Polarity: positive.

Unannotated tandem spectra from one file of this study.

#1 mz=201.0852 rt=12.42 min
#Ion m/z,rel_int
44.049,0.490
57.934,0.428
84.038,0.490
84.047,1.000
91.044,0.490
123.079,0.428
128.136,0.490
145.095,0.428
153.137,0.490

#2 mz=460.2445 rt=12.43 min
#Ion m/z,rel_int
46.068,0.270
86.095,0.648
123.076,0.270
215.965,0.270
253.162,0.324
253.169,1.000
263.071,0.270
327.199,0.270
330.136,0.648
345.173,0.324
415.221,0.270

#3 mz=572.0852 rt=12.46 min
#Ion m/z,rel_int
111.053,0.025
128.955,0.057
136.059,1.000
326.157,0.025
348.046,0.029
348.074,0.371
363.833,0.025
406.914,0.025
424.933,0.029
428.038,0.325
491.860,0.025
535.897,0.025
554.067,0.029
554.090,0.057

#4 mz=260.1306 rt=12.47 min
#Ion m/z,rel_int
59.060,1.000
60.058,1.000
75.046,0.875
88.069,0.875
113.061,0.875
130.085,0.875
158.087,1.000
175.105,1.000
182.095,1.000
209.038,0.875

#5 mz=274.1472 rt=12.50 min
#Ion m/z,rel_int
60.054,0.151
70.064,1.000
71.049,0.038
72.080,0.199
95.060,0.360
97.075,0.078
100.040,0.353
112.088,0.438
113.073,0.038
115.083,0.175
116.068,0.193
118.046,0.059
130.096,0.059
140.080,0.190
152.977,0.059
154.087,0.059
158.095,0.124
169.002,0.038
170.005,0.078
175.118,0.576
194.084,0.038
194.098,0.078
197.096,0.128
198.072,0.059
212.099,0.078
222.079,0.059
240.096,0.038
274.151,0.078

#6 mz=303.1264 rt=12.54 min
#Ion m/z,rel_int
43.055,0.020
68.049,0.047
70.065,1.000
71.048,0.118
72.080,0.225
74.027,0.023
84.045,0.095
85.029,0.070
86.059,0.047
96.042,0.118
101.026,0.070
112.088,0.647
113.070,0.070
115.084,0.070
116.070,0.227
130.095,0.047
135.086,0.095
135.090,0.319
136.075,0.070
137.108,0.118
138.090,0.803
146.035,0.023
152.067,0.047
154.088,0.179
158.094,0.070
175.118,0.298
178.103,0.047
181.099,0.070
182.086,0.236
197.141,0.047
198.078,0.070
200.089,0.047
215.101,0.023
226.071,0.070
240.094,0.070
244.079,0.498

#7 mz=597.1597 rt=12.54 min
#Ion m/z,rel_int
249.068,0.053
433.418,0.053
597.160,1.000

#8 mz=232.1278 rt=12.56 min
#Ion m/z,rel_int
46.074,0.071
68.047,0.081
84.081,1.000
98.981,0.081
112.071,0.081
124.113,0.071
174.125,0.166
179.104,0.071
215.111,0.071

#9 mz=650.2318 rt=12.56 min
#Ion m/z,rel_int
143.019,0.006
215.997,0.006
429.170,0.006
523.988,0.006
628.275,0.006
632.204,0.007
635.181,0.006
650.227,1.000

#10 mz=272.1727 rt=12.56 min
#Ion m/z,rel_int
43.056,0.172
70.064,0.803
83.049,0.197
84.960,0.197
105.051,0.172
116.071,0.197
145.974,0.172
150.980,0.598
163.107,0.172
168.008,1.000
215.058,0.172

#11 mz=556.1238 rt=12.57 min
#Ion m/z,rel_int
89.057,0.080
136.060,0.067
195.121,0.080
265.019,0.067
284.189,0.067
353.219,0.080
358.074,0.067
394.062,0.067
511.079,0.080
556.131,1.000

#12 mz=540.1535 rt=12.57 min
#Ion m/z,rel_int
251.087,0.016
365.084,0.016
378.098,0.037
480.150,0.016
495.132,0.056
522.137,0.016
540.156,1.000

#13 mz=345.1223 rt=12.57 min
#Ion m/z,rel_int
97.067,0.172
98.984,1.000
125.105,0.172
198.979,0.172
244.075,0.402
328.073,0.402
328.093,0.598

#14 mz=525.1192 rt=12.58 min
#Ion m/z,rel_int
128.952,0.078
134.020,0.239
263.057,1.000
271.161,0.069
285.034,0.160
345.061,0.078
363.074,0.078
396.048,0.078
436.073,0.160
465.113,0.078
465.119,0.160
507.146,0.160

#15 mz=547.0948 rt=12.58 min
#Ion m/z,rel_int
267.040,0.138
267.042,0.138
285.041,1.000
530.258,0.121
547.102,0.788

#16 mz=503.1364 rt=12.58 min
#Ion m/z,rel_int
142.053,0.030
146.043,0.034
202.074,0.030
285.046,1.000
320.965,0.030
369.258,0.030
467.199,0.030

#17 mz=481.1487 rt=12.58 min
#Ion m/z,rel_int
84.045,0.076
134.007,0.087
151.085,0.076
218.019,0.076
245.046,0.087
263.064,1.000
342.131,0.076
436.132,0.087
481.143,0.177

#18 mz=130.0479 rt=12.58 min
#Ion m/z,rel_int
41.037,0.329
70.067,0.671
84.041,1.000
103.046,0.329

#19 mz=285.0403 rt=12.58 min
#Ion m/z,rel_int
59.058,0.745
59.061,1.000
91.058,0.214
98.985,0.500
118.088,0.214
123.045,0.245
135.117,0.214
170.161,0.214
195.993,0.245
201.166,0.214
210.007,0.245
240.029,0.214
267.033,0.245

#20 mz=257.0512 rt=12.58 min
#Ion m/z,rel_int
59.056,1.000
84.083,1.000
123.052,1.000
130.092,0.875
142.122,0.875
160.080,0.875
189.162,0.875
215.092,0.875

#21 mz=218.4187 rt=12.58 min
#Ion m/z,rel_int
44.051,0.201
45.037,0.066
56.051,0.135
67.056,0.058
83.046,0.066
84.046,1.000
86.072,0.058
97.049,0.066
111.039,0.066
112.045,0.135
123.080,0.058
128.076,0.201
130.074,0.066
156.058,0.066
156.061,0.135
202.074,0.066

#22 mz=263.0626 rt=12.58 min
#Ion m/z,rel_int
56.051,0.500
84.041,0.245
84.045,0.745
131.052,0.214
134.017,1.000
148.054,0.214
174.010,0.500
185.960,0.214
195.116,0.214
218.042,0.500
230.113,0.214

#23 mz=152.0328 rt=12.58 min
#Ion m/z,rel_int
81.060,0.428
91.049,0.490
106.061,0.490
107.069,1.000
124.066,0.490
136.075,0.428

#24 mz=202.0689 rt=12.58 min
#Ion m/z,rel_int
44.049,0.287
62.059,0.094
70.030,0.386
82.066,0.287
85.028,0.193
96.039,0.094
100.979,0.094
107.088,0.193
110.061,0.287
128.103,0.083
156.054,0.193
156.065,1.000
161.063,0.094
174.091,0.083

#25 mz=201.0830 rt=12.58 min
#Ion m/z,rel_int
59.929,1.000
61.028,0.875
67.050,1.000
98.978,0.875
109.073,1.000
112.034,0.875
128.137,1.000

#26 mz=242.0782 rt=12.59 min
#Ion m/z,rel_int
60.080,0.120
71.072,0.220
86.098,1.000
98.984,0.054
104.107,0.341
106.989,0.267
124.999,0.310
137.000,0.493
164.991,0.028
166.063,0.374
184.073,0.667

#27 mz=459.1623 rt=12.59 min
#Ion m/z,rel_int
145.095,0.134
152.038,0.465
201.070,0.134
241.055,0.153
241.077,1.000
326.167,0.134
339.109,0.153
424.057,0.134
459.157,0.465

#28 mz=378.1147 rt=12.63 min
#Ion m/z,rel_int
44.050,0.212
62.058,0.106
85.025,0.106
86.058,0.212
96.083,0.052
97.026,0.106
110.062,0.212
119.083,0.052
122.066,0.052
124.072,0.106
125.076,0.052
127.040,0.106
140.061,0.052
140.069,0.158
142.083,0.052
152.064,0.106
152.073,0.212
158.080,0.045
170.080,1.000
185.053,0.052
188.089,0.106
198.048,0.106
206.084,0.052
208.947,0.045
216.046,0.106
240.064,0.045
276.050,0.052
276.057,0.106
282.074,0.045
324.073,0.052
342.089,0.045

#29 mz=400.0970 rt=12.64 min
#Ion m/z,rel_int
56.055,0.082
101.054,0.082
120.965,0.082
171.099,0.082
185.991,0.082
195.006,1.000
225.118,0.082
279.182,0.093
280.057,0.475
320.099,0.082
347.146,0.082
364.080,0.191

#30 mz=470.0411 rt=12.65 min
#Ion m/z,rel_int
88.077,0.099
128.018,0.113
128.022,0.113
136.064,1.000
220.104,0.099
332.148,0.099
348.067,0.231
412.242,0.099
435.327,0.344
453.324,0.462
453.339,0.576

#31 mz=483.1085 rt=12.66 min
#Ion m/z,rel_int
149.050,0.875
176.035,0.875
326.059,0.875
465.222,1.000

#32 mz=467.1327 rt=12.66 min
#Ion m/z,rel_int
126.025,0.027
156.076,0.008
168.028,0.018
219.085,0.008
252.046,0.009
252.055,0.037
270.047,0.009
270.063,0.046
280.052,0.009
305.088,0.037
347.094,0.037
405.851,0.009
407.109,0.052
449.132,0.037
467.139,1.000

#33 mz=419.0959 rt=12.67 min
#Ion m/z,rel_int
71.086,0.685
85.104,0.201
108.048,0.098
135.084,0.086
141.110,0.299
149.024,0.402
223.144,0.086
277.123,0.086
313.115,0.086
347.159,0.086
383.064,0.086
401.063,0.299
403.122,0.086
419.091,1.000

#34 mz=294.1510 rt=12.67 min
#Ion m/z,rel_int
43.057,0.214
46.066,0.500
82.065,0.214
110.061,0.245
115.037,0.245
131.069,0.245
138.092,0.245
150.043,0.245
156.098,0.245
157.048,1.000
161.092,0.245
198.086,0.214
203.044,0.245
223.067,0.214
260.876,0.214

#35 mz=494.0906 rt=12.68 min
#Ion m/z,rel_int
132.107,0.035
211.995,1.000
249.921,0.035
295.009,0.035
305.085,0.161
464.136,0.039
477.114,0.039

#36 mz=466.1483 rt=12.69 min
#Ion m/z,rel_int
74.050,0.061
109.074,0.212
233.023,0.070
243.143,0.061
267.979,0.061
328.977,0.061
356.114,0.070
388.120,0.061
406.126,0.354
449.124,0.070
466.144,1.000

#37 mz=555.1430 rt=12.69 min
#Ion m/z,rel_int
297.087,0.085
354.898,0.085
400.948,0.085
479.347,0.085
510.138,0.199
520.234,0.085
553.386,0.098
555.140,1.000

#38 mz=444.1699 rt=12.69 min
#Ion m/z,rel_int
46.064,0.428
69.032,0.490
71.088,0.428
102.054,0.490
103.041,1.000
110.096,0.428
127.038,0.490
136.056,0.428
145.039,0.490
154.101,0.428
170.992,0.428
222.091,0.490
237.099,0.428
264.089,0.490
282.133,0.490
366.009,0.428
384.124,0.490
444.169,1.000

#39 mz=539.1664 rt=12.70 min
#Ion m/z,rel_int
215.059,0.024
224.071,0.020
281.046,0.057
282.048,0.069
283.039,0.043
284.043,0.069
347.086,0.020
377.113,0.041
416.036,0.012
418.027,0.020
418.050,0.016
494.146,0.099
506.094,0.012
537.476,0.012
539.165,1.000

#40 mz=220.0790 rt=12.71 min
#Ion m/z,rel_int
42.032,0.048
58.064,0.021
70.068,0.024
84.044,0.524
85.047,0.120
88.038,0.024
96.039,0.024
96.043,0.072
100.039,1.000
102.051,0.048
114.053,0.120
128.069,0.024
142.035,0.024
142.051,0.120
145.107,0.024
157.071,0.048
